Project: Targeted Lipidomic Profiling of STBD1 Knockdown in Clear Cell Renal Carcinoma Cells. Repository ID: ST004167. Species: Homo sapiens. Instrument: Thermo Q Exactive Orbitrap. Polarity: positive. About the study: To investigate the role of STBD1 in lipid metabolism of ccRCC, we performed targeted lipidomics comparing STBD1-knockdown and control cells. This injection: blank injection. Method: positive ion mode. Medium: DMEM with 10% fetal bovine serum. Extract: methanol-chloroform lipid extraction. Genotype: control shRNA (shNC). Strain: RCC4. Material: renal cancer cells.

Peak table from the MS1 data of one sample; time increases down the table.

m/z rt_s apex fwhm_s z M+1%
379.9167 1228 3.2e4 10 - -
256.2997 1228 3.0e4 10 - -
310.0087 1228 2.9e4 51 - -
573.8503 1228 1.8e4 18 - -
494.0254 1229 3.7e5 7 2 74
402.4132 1229 3.1e5 5 2 47
679.7193 1229 2.9e5 7 1 66
512.0253 1229 2.7e5 5 2 56
564.4709 1229 2.7e5 5 2 48
402.3950 1229 2.7e5 7 2 43
836.8291 1229 2.5e5 5 1 56
819.7776 1229 2.3e5 7 1 45
987.0435 1229 2.2e5 7 - -
825.7652 1229 2.2e5 5 - -
833.8304 1229 2.0e5 5 1 43
559.5034 1229 1.9e5 5 - -
965.8015 1229 1.9e5 5 - -
750.7561 1229 1.8e5 5 - -
1023.0436 1229 1.7e5 7 - -
803.8193 1229 1.7e5 6 - -
420.8851 1229 1.7e5 15 - -
352.8976 1229 1.6e5 11 - -
804.8226 1229 1.6e5 5 - -
732.7459 1229 1.6e5 7 - -
624.8477 1229 1.5e5 13 - -
760.8226 1229 1.2e5 13 - -
877.8562 1229 1.2e5 5 - -
967.8001 1229 1.2e5 5 1 72
556.8603 1229 1.2e5 13 - -
787.7885 1229 1.2e5 5 - -
551.5022 1229 1.0e5 7 - -
242.9253 1229 1.0e5 10 - -
294.9392 1229 9.9e4 16 - -
530.0461 1229 8.4e4 5 - -
446.8883 1229 8.1e4 10 - -
560.8723 1229 7.7e4 13 - -
750.7930 1229 6.4e4 8 - -
807.8155 1229 6.0e4 5 - -
410.3921 1229 5.7e4 6 - -
694.8329 1229 5.6e4 12 - -
378.9004 1229 5.6e4 10 - -
465.4529 1229 5.0e4 7 - -
516.4261 1229 4.9e4 10 - -
954.7575 1229 4.5e4 7 - -
305.1573 1229 4.2e4 20 - -
490.8698 1229 4.1e4 10 - -
626.8454 1229 4.1e4 16 - -
651.8671 1229 4.0e4 12 - -
284.9102 1229 3.7e4 10 - -
242.1206 1229 3.6e4 10 - -
514.8758 1229 3.4e4 11 - -
787.8413 1229 3.2e4 12 - -
886.7693 1229 3.2e4 8 - -
684.8040 1229 3.0e4 10 - -
243.1591 1229 2.9e4 15 - -
583.8800 1229 2.8e4 13 - -
352.2462 1229 2.7e4 47 - -
258.0977 1229 2.5e4 13 - -
515.8922 1229 2.3e4 12 - -
498.9016 1231 3.4e5 15 1 8
692.8354 1231 1.3e5 13 - -
896.7981 1231 8.4e4 12 - -
964.7860 1231 7.9e4 12 - -
628.8600 1231 5.9e4 13 - -
492.8849 1231 5.3e4 21 - -
898.7968 1231 5.1e4 10 - -
214.2529 1231 3.3e4 89 - -
819.8144 1231 2.8e4 8 - -
549.8604 1231 2.6e4 13 - -
399.3084 1231 2.6e4 18 - -
617.8481 1231 2.4e4 15 - -
341.2688 1231 2.3e4 215 - -
223.2056 1231 2.1e4 202 - -
981.7753 1231 1.8e4 16 - -
566.8892 1233 3.8e5 15 1 11
702.8641 1233 3.6e5 13 1 14
634.8766 1233 3.2e5 15 1 14
838.8389 1233 2.9e5 13 1 14
770.8515 1233 2.7e5 13 - -
906.8270 1233 1.9e5 11 1 25
1110.7899 1233 9.7e4 11 1 21
828.8112 1233 9.7e4 13 - -
424.8972 1233 9.0e4 25 - -
1178.7788 1233 8.5e4 11 - -
1100.7603 1233 5.1e4 11 - -
1246.7667 1233 4.6e4 11 - -
608.8778 1233 4.2e4 18 - -
762.8220 1233 4.1e4 13 - -
1168.7501 1233 4.0e4 10 - -
830.8089 1233 3.8e4 13 - -
232.1157 1233 3.4e4 25 - -
1382.7407 1233 3.3e4 7 - -
1034.7707 1233 3.2e4 7 - -
1236.7344 1233 3.2e4 8 - -
786.8272 1233 2.2e4 10 - -
990.7889 1233 2.0e4 8 - -
443.3349 1233 1.9e4 16 - -
974.8145 1234 1.5e5 11 - -
1042.8027 1234 1.4e5 11 1 19
1032.7731 1234 4.8e4 11 - -
901.8134 1234 3.5e4 5 - -
1304.7267 1234 2.8e4 8 - -
764.8360 1234 2.6e4 15 - -
719.8550 1234 2.4e4 7 - -
804.8476 1234 2.0e4 7 - -
923.8170 1234 1.9e4 16 - -
1048.7593 1236 3.1e4 10 - -
438.1973 1236 2.3e4 15 - -
1252.7218 1236 2.2e4 8 - -
854.8143 1236 2.1e4 15 - -
453.1681 1238 8.5e4 22 1 23
912.7829 1238 6.0e4 11 - -
980.7700 1238 4.4e4 11 - -
1116.7461 1238 3.1e4 8 - -
1184.7333 1238 2.3e4 12 - -
714.7775 1238 2.2e4 10 - -
290.8668 1238 2.0e4 19 - -
300.8956 1239 1.3e5 13 - -
436.8708 1239 1.1e5 11 1 7
368.8831 1239 1.1e5 13 - -
572.8461 1239 1.1e5 11 - -
504.8584 1239 1.0e5 11 1 10
640.8338 1239 8.9e4 11 1 18
708.8211 1239 8.8e4 10 1 14
776.8084 1239 7.9e4 11 - -
232.9080 1239 7.8e4 13 - -
844.7959 1239 6.0e4 11 1 26
406.2547 1239 3.7e4 20 - -
562.8171 1239 3.0e4 13 - -
374.8393 1239 2.9e4 10 - -
630.8052 1239 2.6e4 12 - -
494.8293 1239 2.5e4 15 - -
426.8418 1239 2.5e4 15 - -
578.8023 1239 2.4e4 8 - -
646.7905 1239 2.3e4 10 - -
698.7919 1239 2.2e4 13 - -
358.8542 1239 2.1e4 15 - -
902.7547 1239 2.0e4 11 - -
850.7523 1239 1.8e4 6 - -
306.8522 1241 7.3e4 13 - -
284.8703 1241 2.7e4 20 - -
510.8143 1241 2.6e4 8 - -
442.8266 1241 2.5e4 10 - -
766.7798 1241 2.5e4 11 - -
498.8418 1241 2.0e4 13 - -
986.7255 1241 1.7e4 8 - -
362.8662 1243 2.6e4 26 - -
566.8299 1243 1.7e4 13 - -
430.8540 1243 1.7e4 17 - -
328.8345 1244 2.2e4 15 - -
322.8872 1249 2.6e4 34 - -
443.3349 1335 1.8e4 10 - -
